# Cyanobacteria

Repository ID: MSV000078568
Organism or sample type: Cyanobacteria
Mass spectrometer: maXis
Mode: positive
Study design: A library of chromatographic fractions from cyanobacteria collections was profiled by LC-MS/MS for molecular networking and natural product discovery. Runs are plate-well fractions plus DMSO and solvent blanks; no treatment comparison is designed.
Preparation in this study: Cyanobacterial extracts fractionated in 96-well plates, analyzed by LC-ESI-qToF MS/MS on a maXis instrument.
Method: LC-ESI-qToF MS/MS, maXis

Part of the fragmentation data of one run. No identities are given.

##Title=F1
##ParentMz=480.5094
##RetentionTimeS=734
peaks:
121.0596 / 0.05
142.1163 / 0.05
229.2333 / 0.04
231.2568 / 0.04
242.2849 / 0.04
254.2828 / 0.06
256.2649 / 0.07
257.2719 / 0.05
265.9604 / 0.04
295.3633 / 0.06
311.1673 / 0.05
325.2189 / 0.04
411.3242 / 0.04
428.6630 / 0.04
441.0019 / 0.06
441.2944 / 0.08
442.3099 / 0.06
466.6733 / 0.05
469.9424 / 0.05
477.2734 / 0.08
477.4148 / 0.04
478.2284 / 0.06
478.2856 / 0.04
478.3211 / 0.04
478.3982 / 0.05
478.5074 / 0.04
478.9686 / 0.04
480.5141 / 1.00
$$$$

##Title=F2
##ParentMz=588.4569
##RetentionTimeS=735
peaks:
105.0657 / 0.07
123.0960 / 0.06
130.1571 / 0.07
249.1107 / 0.07
250.2366 / 0.06
257.0708 / 0.06
303.1134 / 0.07
352.8870 / 0.07
354.8990 / 0.07
363.1074 / 0.06
377.3184 / 0.06
378.2469 / 0.08
388.8491 / 0.06
407.0607 / 0.07
419.1561 / 0.07
435.3116 / 0.06
466.5359 / 0.06
469.4121 / 0.07
504.3904 / 0.06
519.3056 / 0.06
525.2899 / 0.12
550.2745 / 0.06
551.8351 / 0.06
573.3950 / 0.07
585.2802 / 0.10
585.4538 / 0.07
586.2863 / 0.07
588.4549 / 1.00
$$$$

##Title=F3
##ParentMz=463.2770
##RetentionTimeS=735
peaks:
149.0296 / 0.43
158.9627 / 0.76
226.9458 / 1.00
256.9623 / 0.41
275.1554 / 0.36
299.2448 / 0.35
308.1938 / 0.42
309.1869 / 0.39
325.0539 / 0.46
336.1747 / 0.51
337.1610 / 0.32
339.0997 / 0.26
362.9178 / 0.32
393.1310 / 0.32
393.2031 / 0.46
416.2029 / 0.41
419.3150 / 0.49
419.3680 / 0.37
419.4006 / 0.35
443.2787 / 0.39
460.2249 / 0.35
460.3203 / 0.32
461.2363 / 0.35
461.2800 / 0.31
461.3228 / 0.69
461.3774 / 0.42
$$$$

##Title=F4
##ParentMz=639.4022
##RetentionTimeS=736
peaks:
107.0746 / 0.07
129.9849 / 0.06
176.1042 / 0.05
226.9502 / 0.10
251.1602 / 0.05
265.9615 / 0.09
280.2946 / 0.05
333.2692 / 0.05
366.4034 / 0.05
371.1736 / 0.07
379.1768 / 0.09
385.1494 / 0.06
394.0633 / 0.05
394.2056 / 0.06
407.1775 / 0.05
411.3086 / 0.05
415.1848 / 0.06
430.9083 / 0.08
442.1317 / 0.06
471.3032 / 0.05
504.9292 / 0.06
560.4016 / 0.06
569.3125 / 0.12
570.3276 / 0.07
620.6323 / 0.05
636.4126 / 0.06
637.3990 / 0.07
639.4065 / 1.00
$$$$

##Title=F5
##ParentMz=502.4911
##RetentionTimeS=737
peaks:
158.9651 / 0.08
162.9904 / 0.10
169.0061 / 0.08
199.0909 / 0.08
226.9481 / 0.21
227.9508 / 0.14
259.2296 / 0.09
265.9564 / 0.08
275.1039 / 0.09
292.2352 / 0.08
300.9933 / 0.08
319.1342 / 0.09
320.1424 / 0.07
363.9540 / 0.09
388.8416 / 0.08
410.6953 / 0.09
413.1959 / 0.08
421.2128 / 0.09
431.1893 / 0.08
433.2292 / 0.10
437.2299 / 0.13
438.2370 / 0.12
459.3228 / 0.08
467.6806 / 0.08
468.2910 / 0.09
500.5138 / 0.26
500.6626 / 0.09
502.4917 / 1.00
$$$$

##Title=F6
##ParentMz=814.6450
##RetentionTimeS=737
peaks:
146.8631 / 0.19
158.9626 / 0.19
226.9517 / 0.46
270.9809 / 0.20
292.2591 / 0.18
362.9333 / 0.20
383.3469 / 0.18
396.3107 / 0.20
406.9446 / 0.18
453.0291 / 0.20
495.5807 / 0.23
506.9841 / 0.18
540.2734 / 0.21
542.9507 / 0.26
555.2037 / 0.20
746.5413 / 0.31
746.6585 / 1.00
746.7122 / 0.27
747.3845 / 0.18
747.6647 / 0.85
748.6619 / 0.39
749.4155 / 0.18
811.4600 / 0.24
811.5168 / 0.29
811.6085 / 0.31
811.6577 / 0.34
812.4741 / 0.24
812.7324 / 0.23
$$$$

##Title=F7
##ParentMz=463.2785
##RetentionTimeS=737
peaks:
90.9774 / 0.24
158.9576 / 0.18
199.0685 / 0.20
199.0963 / 0.28
226.9538 / 0.38
238.1850 / 0.24
243.1190 / 0.19
267.0525 / 0.19
279.1494 / 0.20
291.2290 / 0.24
303.1518 / 0.23
326.8761 / 0.21
341.9988 / 0.22
349.1843 / 0.18
362.9181 / 0.22
393.2028 / 0.82
394.2016 / 0.27
394.4229 / 0.35
399.2005 / 0.24
400.3506 / 0.19
452.7834 / 0.30
460.3065 / 0.18
460.7678 / 0.27
460.8332 / 0.28
461.1693 / 0.19
461.2652 / 0.13
463.2799 / 1.00
$$$$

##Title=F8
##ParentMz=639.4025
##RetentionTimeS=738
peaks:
129.9847 / 0.06
158.9601 / 0.09
226.9487 / 0.08
239.9668 / 0.05
272.1505 / 0.05
286.2977 / 0.05
294.9396 / 0.05
295.1276 / 0.06
295.9454 / 0.06
312.2982 / 0.05
323.3174 / 0.05
353.8975 / 0.06
354.1933 / 0.05
362.9156 / 0.05
393.2114 / 0.05
430.9123 / 0.05
435.0663 / 0.05
527.9687 / 0.05
529.5614 / 0.06
569.3032 / 0.13
570.3003 / 0.06
587.3870 / 0.06
635.4211 / 0.05
636.4188 / 0.09
637.3912 / 0.08
637.4301 / 0.09
637.6021 / 0.05
639.4041 / 1.00
$$$$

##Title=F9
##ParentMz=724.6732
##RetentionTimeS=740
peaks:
115.0785 / 0.10
117.0684 / 0.10
158.9618 / 0.27
187.0651 / 0.13
226.9486 / 0.11
245.1161 / 0.11
261.1277 / 0.11
265.9680 / 0.15
266.9654 / 0.10
282.2572 / 0.11
282.2835 / 0.22
283.2776 / 0.11
300.2763 / 0.25
327.0822 / 0.13
333.9500 / 0.12
362.9261 / 0.13
363.9360 / 0.10
400.3517 / 0.12
428.3228 / 0.11
657.3523 / 0.13
657.3663 / 0.17
663.4607 / 0.11
677.7947 / 0.13
685.4340 / 1.00
686.4438 / 0.32
706.6740 / 0.12
722.4974 / 0.33
722.5495 / 0.14
$$$$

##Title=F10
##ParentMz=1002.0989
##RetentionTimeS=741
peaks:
226.9509 / 0.12
265.9526 / 0.10
281.0782 / 0.05
294.3110 / 0.06
328.0142 / 0.05
341.2169 / 0.05
362.9248 / 0.07
430.9163 / 0.09
453.9742 / 0.05
521.3174 / 0.05
522.5962 / 1.00
522.8090 / 0.05
523.5971 / 0.42
524.1342 / 0.06
524.5984 / 0.09
605.8803 / 0.05
665.3981 / 0.05
702.8395 / 0.10
702.9199 / 0.05
732.9376 / 0.05
765.8782 / 0.06
770.8432 / 0.05
775.6531 / 0.05
790.4179 / 0.05
845.0093 / 0.06
850.7180 / 0.05
991.2761 / 0.05
999.6354 / 0.05
$$$$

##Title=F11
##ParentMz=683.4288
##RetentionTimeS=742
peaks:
158.9642 / 0.11
162.0185 / 0.07
184.1279 / 0.06
226.9480 / 0.07
234.1413 / 0.06
242.9296 / 0.07
263.1635 / 0.07
265.9638 / 0.08
269.1282 / 0.06
298.1819 / 0.08
311.9264 / 0.06
313.2531 / 0.06
410.0661 / 0.08
410.2233 / 0.07
430.9150 / 0.11
432.8687 / 0.06
446.8859 / 0.07
495.5679 / 0.09
607.3997 / 0.06
613.3400 / 0.16
616.6072 / 0.06
664.4637 / 0.07
680.4844 / 0.07
680.5489 / 0.10
681.3782 / 0.08
681.4359 / 0.07
681.5432 / 0.10
683.4315 / 1.00
$$$$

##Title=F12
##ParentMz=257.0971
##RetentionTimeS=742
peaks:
133.0845 / 0.07
185.0419 / 0.06
185.1313 / 0.06
189.0515 / 0.07
214.1136 / 0.07
239.1442 / 0.06
254.2830 / 0.06
255.1256 / 0.04
255.1572 / 0.05
257.0963 / 1.00
$$$$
